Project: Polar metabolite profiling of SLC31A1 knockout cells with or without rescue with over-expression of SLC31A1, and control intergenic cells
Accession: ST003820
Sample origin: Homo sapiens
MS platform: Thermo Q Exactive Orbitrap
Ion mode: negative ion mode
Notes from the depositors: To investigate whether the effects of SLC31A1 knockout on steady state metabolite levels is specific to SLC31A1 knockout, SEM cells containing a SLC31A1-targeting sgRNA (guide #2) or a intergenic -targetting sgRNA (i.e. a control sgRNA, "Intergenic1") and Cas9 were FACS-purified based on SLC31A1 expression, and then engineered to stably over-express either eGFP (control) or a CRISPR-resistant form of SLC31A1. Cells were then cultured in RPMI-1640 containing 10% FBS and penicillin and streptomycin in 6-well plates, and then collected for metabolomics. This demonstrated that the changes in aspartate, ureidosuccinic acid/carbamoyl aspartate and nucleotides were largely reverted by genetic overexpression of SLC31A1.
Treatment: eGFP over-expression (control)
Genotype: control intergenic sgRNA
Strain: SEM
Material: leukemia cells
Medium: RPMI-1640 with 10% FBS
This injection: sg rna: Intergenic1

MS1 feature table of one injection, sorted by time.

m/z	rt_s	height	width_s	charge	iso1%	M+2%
164.984	535	1.0e6	8	-	-	-
299.025	535	9.7e5	5	-	-	-
142.998	535	8.5e5	14	-	-	-
379.978	535	7.7e5	21	-	-	-
263.986	535	7.6e5	5	-	-	-
345.995	535	7.3e5	5	-	-	-
291.088	535	7.3e5	5	-	-	-
321.027	535	7.0e5	6	-	-	-
142.014	535	6.8e5	22	-	-	-
184.986	535	6.7e5	21	-	-	-
263.021	535	6.6e5	5	-	-	-
291.036	535	6.3e5	10	-	-	-
332.031	535	5.8e5	10	-	-	-
148.994	535	5.7e5	14	-	-	-
214.996	535	5.7e5	21	-	-	-
187.005	535	5.6e5	8	-	-	-
322.046	535	5.5e5	8	-	-	-
366.072	535	4.7e5	15	-	-	-
261.006	535	4.6e5	5	-	-	-
226.036	535	4.2e5	5	-	-	-
141.019	535	4.0e5	6	-	-	-
316.013	535	3.9e5	8	-	-	-
324.865	535	3.8e5	6	-	-	-
291.009	535	3.7e5	8	-	-	-
281.997	535	3.7e5	3	-	-	-
293.032	535	3.5e5	6	-	-	-
320.865	535	3.4e5	4	-	-	-
448.019	535	3.2e5	6	-	-	-
290.020	535	3.1e5	5	-	-	-
383.100	535	3.0e5	5	-	-	-
382.992	535	2.9e5	5	-	-	-
350.053	535	2.9e5	5	-	-	-
244.046	535	2.8e5	5	-	-	-
325.897	535	2.8e5	3	-	-	-
321.866	535	2.6e5	3	-	-	-
349.022	537	3.0e6	5	-	-	-
367.032	537	2.6e6	6	1	14	-
352.093	537	1.9e6	5	-	-	-
323.043	537	1.9e6	7	1	19	-
367.069	537	1.8e6	17	1	24	-
371.046	537	8.9e5	5	-	-	-
366.036	537	7.5e5	6	-	-	-
331.012	537	7.2e5	6	-	-	-
323.025	537	5.4e5	10	-	-	-
348.025	537	4.6e5	6	-	-	-
457.027	537	4.1e5	5	-	-	-
352.068	537	3.9e5	5	-	-	-
382.068	537	3.2e5	4	-	-	-
293.068	537	3.0e5	10	-	-	-
72.993	537	2.5e6	24	-	-	-
306.051	537	2.2e6	5	-	-	-
264.041	537	2.1e6	5	1	17	21
160.842	537	2.0e6	11	-	-	-
383.064	537	1.5e6	6	-	-	-
138.014	537	1.5e6	10	-	-	-
443.048	537	1.5e6	5	1	10	18
190.040	537	1.4e6	14	-	-	-
325.058	537	1.4e6	5	-	-	-
291.053	537	1.3e6	7	-	-	-
243.083	537	1.2e6	14	1	26	-
395.063	537	1.2e6	5	-	-	-
263.058	537	9.8e5	5	-	-	-
350.041	537	9.3e5	6	-	-	-
369.013	537	9.1e5	12	-	-	-
279.016	537	8.0e5	7	-	-	-
418.112	537	6.7e5	8	-	-	-
295.048	537	6.5e5	4	-	-	-
139.022	537	6.3e5	10	-	-	-
442.051	537	6.1e5	6	-	-	-
357.068	537	6.0e5	6	-	-	-
171.030	537	5.8e5	13	-	-	-
397.079	537	5.7e5	8	-	-	-
275.041	537	5.3e5	11	-	-	-
792.933	537	5.0e5	8	-	-	-
247.046	537	4.9e5	11	-	-	-
245.958	537	4.8e5	6	-	-	-
147.018	537	4.1e5	6	-	-	-
333.018	537	4.0e5	10	-	-	-
409.099	537	4.0e5	3	-	-	-
235.026	537	3.5e5	5	-	-	-
287.020	537	3.4e5	6	-	-	-
328.896	537	3.4e5	5	-	-	-
326.896	537	3.4e5	3	-	-	-
233.047	537	3.2e5	6	-	-	-
431.087	537	3.2e5	6	-	-	-
396.024	537	3.1e5	5	-	-	-
490.047	537	3.1e5	5	-	-	-
523.099	537	2.8e5	8	-	-	-
359.047	538	7.5e5	10	-	-	-
394.067	538	2.7e5	6	-	-	-
136.863	539	1.9e6	33	-	-	-
162.839	539	1.6e6	35	-	-	-
331.088	539	1.4e6	5	-	-	-
137.892	539	1.4e6	16	-	-	-
418.009	539	1.4e6	10	-	-	-
341.036	539	1.3e6	10	-	-	-
274.037	539	1.3e6	8	-	-	-
84.009	539	1.1e6	45	-	-	-
327.057	539	1.1e6	8	-	-	-
664.118	539	7.5e5	13	-	-	-
399.095	539	4.3e5	5	-	-	-
221.047	539	4.3e5	6	-	-	-
446.021	539	4.1e5	12	-	-	-
319.047	539	3.7e5	6	-	-	-
390.013	539	3.2e5	5	-	-	-
512.991	539	3.0e5	10	-	-	-
588.175	539	2.7e5	11	-	-	-
345.067	540	8.7e5	10	-	-	-
195.811	540	3.5e6	10	-	-	-
134.865	540	3.3e6	35	-	-	-
199.805	540	2.3e6	8	-	-	-
132.900	540	1.6e6	22	-	-	-
422.144	540	1.6e6	7	1	15	-
339.052	540	1.5e6	8	-	-	-
422.040	540	9.0e5	8	1	21	-
201.802	540	5.8e5	8	-	-	-
127.999	540	5.1e5	43	-	-	-
84.770	540	4.5e5	10	-	-	-
355.034	540	4.0e5	6	-	-	-
338.907	540	3.0e5	8	3	76	-
365.002	540	2.8e5	5	-	-	-
171.006	542	3.4e6	10	-	-	-
318.096	542	2.0e6	8	1	8	-
222.999	542	1.2e6	8	-	-	-
256.095	542	7.9e5	8	-	-	-
299.880	542	7.9e5	19	-	-	-
353.071	542	7.9e5	8	1	28	-
373.045	542	6.8e5	10	-	-	-
197.022	542	5.1e5	10	-	-	-
100.004	542	5.1e5	30	-	-	-
211.001	542	4.7e5	14	-	-	-
349.039	542	3.5e5	13	-	-	-
273.041	542	3.4e5	8	-	-	-
296.888	542	3.1e5	16	-	-	-
519.102	542	3.1e5	11	-	-	-
136.899	542	3.1e5	6	-	-	-
298.886	542	3.0e5	21	-	-	-
665.121	542	2.7e5	10	-	-	-
334.058	543	4.8e5	14	-	-	-
88.040	543	3.5e6	8	-	-	-
187.022	543	7.6e5	10	-	-	-
264.966	543	4.1e5	7	-	-	-
165.096	543	3.6e5	6	-	-	-
131.054	543	3.5e5	8	-	-	-
338.064	545	4.2e5	6	-	-	-
685.133	545	2.8e5	15	1	52	-
92.047	545	7.0e5	14	-	-	-
179.056	545	4.4e5	48	-	-	-
663.151	545	3.6e5	10	-	-	-
260.934	545	2.9e5	13	-	-	-
290.056	545	2.8e5	5	-	-	-
184.954	547	3.9e5	6	-	-	-
381.085	548	8.2e5	8	-	-	-
366.085	548	7.9e5	8	1	15	-
377.053	548	6.5e5	9	-	-	-
198.934	548	7.0e5	18	-	-	-
348.025	548	4.5e5	10	-	-	-
355.918	548	3.0e5	10	-	-	-
297.883	550	3.0e6	21	-	-	-
309.915	550	7.9e5	11	-	-	-
192.051	550	6.6e5	16	-	-	-
472.064	550	6.2e5	13	-	-	-
113.024	550	4.1e5	19	-	-	-
141.980	550	3.8e5	14	-	-	-
307.031	550	2.8e5	16	-	-	-
278.981	550	2.6e5	10	-	-	-
351.074	551	2.7e5	10	-	-	-
494.891	551	2.0e6	3	-	-	-
394.992	551	1.2e6	3	-	-	-
625.949	551	1.2e6	3	1	28	14
394.938	551	8.9e5	4	-	-	-
727.045	551	8.3e5	13	-	-	-
138.986	551	7.8e5	6	-	-	-
349.058	551	6.0e5	10	1	14	-
335.062	551	6.0e5	11	-	-	-
394.986	551	5.9e5	8	-	-	-
229.986	551	5.5e5	5	-	-	-
125.900	551	5.0e5	13	-	-	-
394.930	551	4.3e5	3	-	-	-
416.947	551	3.4e5	5	-	-	-
395.000	551	3.2e5	4	-	-	-
168.043	553	3.3e6	13	-	-	-
264.983	553	7.5e5	20	-	-	-
240.000	553	4.4e5	12	-	-	-
282.993	554	7.4e5	19	-	-	-
106.996	555	3.5e6	13	-	-	-
130.998	555	2.6e6	6	-	-	-
346.056	555	2.0e6	12	1	12	-
123.902	555	1.2e6	42	-	-	-
360.971	555	1.0e6	21	1	16	8
342.960	555	6.7e5	24	-	-	-
359.974	555	2.9e5	15	-	-	-
110.025	555	2.7e5	40	-	-	-
321.080	556	2.6e6	16	1	12	7
245.078	556	9.7e5	9	-	-	-
193.007	556	6.6e5	123	-	-	-
698.079	556	5.4e5	14	1	29	-
166.054	556	5.1e5	50	-	-	-
379.069	556	3.0e5	14	-	-	-
216.992	556	2.9e5	38	-	-	-
